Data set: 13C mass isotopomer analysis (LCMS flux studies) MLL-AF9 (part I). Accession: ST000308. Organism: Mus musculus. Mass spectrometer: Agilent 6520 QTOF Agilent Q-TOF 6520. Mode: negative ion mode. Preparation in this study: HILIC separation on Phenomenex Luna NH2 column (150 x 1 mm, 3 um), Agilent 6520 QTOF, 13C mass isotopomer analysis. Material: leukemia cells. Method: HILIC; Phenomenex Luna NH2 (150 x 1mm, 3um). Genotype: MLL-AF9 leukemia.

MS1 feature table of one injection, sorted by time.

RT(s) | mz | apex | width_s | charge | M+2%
808 | 327.029 | 3.0e3 | 45 | - | -
808 | 662.101 | 2.3e3 | 8 | - | -
808 | 329.090 | 1.9e3 | 17 | - | -
809 | 720.059 | 2.6e3 | 9 | - | -
809 | 388.129 | 2.5e3 | 14 | - | -
809 | 698.078 | 1.3e3 | 10 | - | -
809 | 316.061 | 1.2e3 | 64 | - | -
810 | 473.082 | 5.1e3 | 9 | 1 | -
810 | 545.058 | 2.9e3 | 10 | 1 | -
810 | 760.512 | 2.5e3 | 302 | - | -
810 | 331.103 | 2.3e3 | 26 | - | -
811 | 249.031 | 5.4e3 | 14 | - | -
811 | 367.242 | 2.6e3 | 30 | - | -
811 | 487.099 | 2.2e3 | 10 | - | -
811 | 428.025 | 2.2e3 | 8 | - | -
811 | 248.043 | 2.0e3 | 37 | - | -
811 | 376.119 | 1.5e3 | 5 | - | -
811 | 596.998 | 1.5e3 | 9 | - | -
811 | 303.079 | 1.4e3 | 18 | - | -
813 | 271.153 | 1.8e3 | 18 | - | -
813 | 918.336 | 1.4e3 | 8 | - | -
813 | 199.803 | 1.3e3 | 49 | - | -
814 | 197.807 | 2.1e3 | 46 | - | -
815 | 271.100 | 2.4e3 | 12 | - | -
816 | 405.155 | 2.7e3 | 91 | - | -
816 | 347.093 | 2.0e3 | 60 | - | -
816 | 515.151 | 1.5e3 | 38 | - | -
818 | 326.032 | 1.2e3 | 8 | - | -
818 | 358.150 | 1.2e3 | 8 | - | -
819 | 261.054 | 1.5e3 | 19 | - | -
819 | 527.272 | 1.3e3 | 33 | - | -
819 | 288.066 | 1.3e3 | 39 | - | -
820 | 515.279 | 1.9e3 | 52 | - | -
820 | 445.130 | 1.4e3 | 32 | - | -
821 | 174.988 | 2.1e3 | 76 | - | -
821 | 579.077 | 1.4e3 | 64 | - | -
822 | 196.901 | 1.4e3 | 26 | - | -
824 | 786.528 | 1.8e3 | 201 | - | -
824 | 326.038 | 1.3e3 | 6 | - | -
825 | 214.912 | 2.4e3 | 30 | - | -
825 | 155.945 | 1.2e3 | 5 | - | -
826 | 286.911 | 4.9e3 | 54 | - | -
826 | 356.995 | 1.3e3 | 33 | - | -
827 | 805.986 | 5.2e3 | 4 | - | -
827 | 529.284 | 1.5e3 | 31 | - | -
828 | 260.917 | 3.5e3 | 32 | 1 | -
828 | 195.033 | 2.1e3 | 42 | - | -
829 | 131.080 | 1.5e3 | 12 | - | -
829 | 292.889 | 1.4e3 | 25 | - | -
830 | 249.031 | 4.7e3 | 26 | - | -
830 | 335.901 | 1.8e3 | 54 | - | -
830 | 367.241 | 1.8e3 | 50 | - | -
830 | 458.219 | 1.2e3 | 72 | - | -
831 | 209.934 | 2.0e3 | 38 | - | -
831 | 472.247 | 1.6e3 | 38 | - | -
832 | 194.954 | 1.2e3 | 77 | - | -
833 | 314.905 | 4.2e3 | 55 | - | -
833 | 161.841 | 3.6e3 | 54 | - | -
833 | 196.903 | 1.8e3 | 30 | - | -
833 | 580.257 | 1.5e3 | 75 | - | -
833 | 417.185 | 1.4e3 | 9 | - | -
834 | 136.935 | 2.8e3 | 59 | - | -
834 | 313.907 | 2.7e3 | 53 | - | -
834 | 174.954 | 2.2e3 | 52 | - | -
834 | 173.956 | 1.7e3 | 49 | - | -
834 | 444.234 | 1.5e3 | 49 | - | -
835 | 378.132 | 5.6e3 | 9 | 1 | -
835 | 234.921 | 3.0e3 | 55 | - | -
835 | 311.909 | 2.4e3 | 53 | - | -
835 | 338.896 | 1.4e3 | 51 | 1 | -
836 | 288.909 | 2.5e3 | 49 | - | -
836 | 932.446 | 1.4e3 | 35 | 2 | -
837 | 128.898 | 1.8e3 | 64 | - | -
837 | 380.905 | 1.7e3 | 63 | - | -
837 | 253.048 | 1.5e3 | 6 | - | -
838 | 148.862 | 2.8e3 | 76 | - | -
838 | 331.101 | 2.5e3 | 17 | - | -
838 | 337.897 | 2.0e3 | 44 | - | -
838 | 652.212 | 1.7e3 | 83 | - | -
838 | 635.344 | 1.2e3 | 29 | - | -
839 | 163.838 | 1.8e3 | 37 | - | -
840 | 259.920 | 5.1e3 | 72 | - | -
840 | 233.923 | 3.1e3 | 29 | - | -
840 | 331.918 | 2.6e3 | 61 | - | -
840 | 465.141 | 1.7e3 | 14 | - | -
840 | 873.441 | 1.5e3 | 9 | - | -
841 | 260.918 | 3.9e3 | 58 | - | -
841 | 761.515 | 1.3e3 | 99 | - | -
842 | 672.219 | 3.4e3 | 83 | - | -
842 | 329.921 | 2.4e3 | 56 | - | -
842 | 197.805 | 2.3e3 | 14 | - | -
842 | 209.932 | 1.3e3 | 17 | - | -
842 | 471.249 | 1.2e3 | 8 | - | -
843 | 159.844 | 3.6e3 | 53 | - | -
843 | 327.034 | 2.2e3 | 12 | - | -
843 | 654.211 | 1.3e3 | 52 | - | -
843 | 147.011 | 1.2e3 | 42 | - | -
844 | 343.093 | 3.4e3 | 8 | 1 | -
844 | 470.254 | 3.0e3 | 50 | - | -
845 | 364.117 | 2.3e3 | 9 | - | -
845 | 261.057 | 1.5e3 | 15 | - | -
845 | 502.252 | 1.3e3 | 53 | - | -
845 | 288.068 | 1.3e3 | 19 | - | -
846 | 904.969 | 5.1e3 | 31 | - | -
846 | 276.932 | 4.0e3 | 12 | - | -
846 | 429.056 | 2.5e3 | 9 | - | -
846 | 233.925 | 2.3e3 | 11 | - | -
846 | 1086.029 | 1.7e3 | 23 | 2 | -
846 | 619.238 | 1.7e3 | 69 | - | -
849 | 332.915 | 5.0e3 | 69 | 1 | -
849 | 195.032 | 2.5e3 | 30 | - | -
849 | 198.953 | 2.3e3 | 46 | - | -
849 | 126.903 | 1.9e3 | 77 | - | -
849 | 164.835 | 1.2e3 | 72 | - | -
850 | 670.222 | 4.2e3 | 115 | - | -
850 | 635.233 | 4.1e3 | 84 | - | -
850 | 501.262 | 2.4e3 | 55 | - | -
850 | 214.914 | 2.1e3 | 13 | - | -
850 | 522.112 | 1.7e3 | 29 | - | -
851 | 911.467 | 1.4e3 | 8 | - | -
851 | 372.133 | 1.4e3 | 56 | - | -
852 | 270.938 | 2.0e3 | 12 | - | -
852 | 637.235 | 1.8e3 | 27 | - | -
853 | 487.279 | 3.1e3 | 71 | - | -
853 | 503.009 | 1.5e3 | 8 | - | -
853 | 303.077 | 1.3e3 | 22 | - | -
854 | 327.036 | 2.8e3 | 8 | - | -
854 | 465.143 | 1.8e3 | 6 | - | -
855 | 518.973 | 2.8e3 | 8 | - | -
855 | 905.471 | 2.1e3 | 40 | - | -
855 | 513.292 | 1.9e3 | 69 | - | -
855 | 422.109 | 1.3e3 | 15 | - | -
856 | 271.104 | 4.8e3 | 7 | - | -
856 | 331.103 | 2.9e3 | 24 | - | -
856 | 311.095 | 2.5e3 | 8 | - | -
856 | 271.150 | 2.1e3 | 6 | - | -
856 | 177.021 | 1.7e3 | 10 | - | -
856 | 472.243 | 1.6e3 | 27 | - | -
857 | 470.252 | 2.7e3 | 7 | - | -
857 | 486.248 | 1.5e3 | 67 | - | -
857 | 276.048 | 1.4e3 | 76 | - | -
858 | 283.263 | 2.2e3 | 77 | - | -
859 | 274.051 | 3.2e3 | 16 | - | -
859 | 160.841 | 3.1e3 | 119 | - | -
859 | 239.030 | 3.1e3 | 6 | - | -
859 | 171.076 | 2.8e3 | 21 | - | -
859 | 197.806 | 2.5e3 | 18 | - | -
859 | 390.129 | 1.5e3 | 65 | - | -
859 | 277.934 | 1.3e3 | 26 | - | -
860 | 529.287 | 1.8e3 | 39 | - | -
860 | 331.922 | 1.8e3 | 12 | - | -
860 | 488.268 | 1.6e3 | 52 | - | -
860 | 173.005 | 1.5e3 | 12 | - | -
860 | 431.174 | 1.4e3 | 23 | - | -
861 | 465.151 | 1.6e3 | 7 | - | -
861 | 260.085 | 1.6e3 | 6 | - | -
861 | 415.176 | 1.3e3 | 69 | - | -
861 | 527.281 | 1.2e3 | 8 | - | -
862 | 242.078 | 5.0e3 | 26 | 1 | -
862 | 78.959 | 2.4e3 | 13 | - | -
862 | 317.096 | 1.7e3 | 57 | - | -
862 | 489.273 | 1.7e3 | 67 | - | -
862 | 360.141 | 1.4e3 | 13 | - | -
862 | 374.140 | 1.3e3 | 18 | - | -
862 | 122.984 | 1.3e3 | 11 | - | -
863 | 347.088 | 2.0e3 | 14 | - | -
863 | 444.237 | 1.6e3 | 23 | - | -
864 | 644.315 | 5.7e3 | 7 | 2 | -
864 | 515.280 | 1.9e3 | 15 | - | -
864 | 486.248 | 1.8e3 | 19 | - | -
864 | 517.266 | 1.7e3 | 50 | - | -
864 | 248.043 | 1.6e3 | 24 | - | -
864 | 671.229 | 1.2e3 | 19 | - | -
865 | 630.298 | 3.2e3 | 7 | 2 | -
865 | 388.131 | 3.0e3 | 17 | - | -
865 | 271.158 | 1.9e3 | 5 | - | -
865 | 531.281 | 1.4e3 | 50 | - | -
865 | 543.284 | 1.3e3 | 8 | - | -
865 | 488.259 | 1.2e3 | 15 | - | -
866 | 371.243 | 3.3e3 | 8 | - | -
866 | 503.270 | 2.0e3 | 99 | - | -
866 | 261.056 | 1.8e3 | 20 | - | -
866 | 762.847 | 1.7e3 | 8 | 2 | -
866 | 358.154 | 1.2e3 | 30 | - | -
867 | 327.031 | 2.8e3 | 11 | - | -
867 | 489.268 | 1.8e3 | 7 | - | -
867 | 326.035 | 1.7e3 | 47 | - | -
867 | 199.804 | 1.3e3 | 41 | - | -
868 | 435.251 | 2.2e3 | 8 | - | -
868 | 423.091 | 1.5e3 | 10 | - | -
868 | 415.179 | 1.4e3 | 6 | - | -
868 | 357.229 | 1.2e3 | 5 | - | -
869 | 343.211 | 5.2e3 | 7 | - | -
869 | 469.287 | 5.0e3 | 7 | - | -
869 | 431.224 | 4.2e3 | 7 | - | -
869 | 930.412 | 1.7e3 | 8 | 1 | -
869 | 796.540 | 1.5e3 | 8 | - | -
869 | 545.267 | 1.5e3 | 12 | - | -
869 | 388.972 | 1.3e3 | 6 | - | -
870 | 320.091 | 2.3e3 | 6 | - | -
